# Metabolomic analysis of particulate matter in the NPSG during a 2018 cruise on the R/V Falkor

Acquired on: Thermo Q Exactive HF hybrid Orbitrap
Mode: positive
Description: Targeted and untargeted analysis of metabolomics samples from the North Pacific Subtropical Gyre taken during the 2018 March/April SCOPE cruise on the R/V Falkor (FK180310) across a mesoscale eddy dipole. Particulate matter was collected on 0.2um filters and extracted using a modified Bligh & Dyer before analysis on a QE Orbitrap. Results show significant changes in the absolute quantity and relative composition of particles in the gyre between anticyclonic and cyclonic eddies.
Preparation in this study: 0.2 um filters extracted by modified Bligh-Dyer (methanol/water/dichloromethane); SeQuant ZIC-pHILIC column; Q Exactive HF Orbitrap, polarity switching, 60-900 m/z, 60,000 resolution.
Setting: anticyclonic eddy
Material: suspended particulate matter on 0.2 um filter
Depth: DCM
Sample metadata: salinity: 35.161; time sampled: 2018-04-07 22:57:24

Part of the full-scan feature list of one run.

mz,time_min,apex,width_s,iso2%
280.176,14.31,4.4e4,305,-
272.150,14.31,4.2e4,86,-
147.081,14.31,3.1e4,34,-
228.232,14.31,2.8e4,17,-
259.154,14.31,2.7e4,12,-
226.976,14.32,4.6e4,105,-
108.081,14.32,3.7e4,89,-
202.108,14.32,3.7e4,43,-
140.997,14.32,3.4e4,7,-
106.066,14.32,2.7e4,8,-
95.050,14.34,9.4e4,56,-
242.977,14.34,7.2e4,123,-
410.239,14.34,3.8e4,10,-
258.955,14.36,4.9e4,117,-
137.133,14.36,3.6e4,32,-
251.164,14.36,3.5e4,32,-
140.079,14.36,3.4e4,7,-
102.128,14.36,3.3e4,21,-
274.201,14.36,3.0e4,16,-
294.191,14.37,5.9e4,316,-
264.181,14.37,4.5e4,144,-
294.155,14.37,4.5e4,256,-
284.295,14.37,3.8e4,35,-
336.326,14.37,3.5e4,46,-
330.191,14.37,3.2e4,10,-
244.191,14.39,4.5e4,368,-
299.981,14.39,4.0e4,65,-
105.066,14.39,3.8e4,8,-
337.205,14.39,3.4e4,42,-
275.149,14.39,3.4e4,22,-
138.055,14.39,3.1e4,67,-
111.067,14.39,2.8e4,12,-
104.082,14.40,6.3e4,142,-
408.223,14.40,4.7e4,214,-
153.033,14.40,3.9e4,15,-
327.180,14.40,3.7e4,34,-
222.149,14.40,3.7e4,27,-
165.114,14.40,3.5e4,97,-
280.264,14.42,1.0e5,385,-
364.233,14.42,8.0e4,292,-
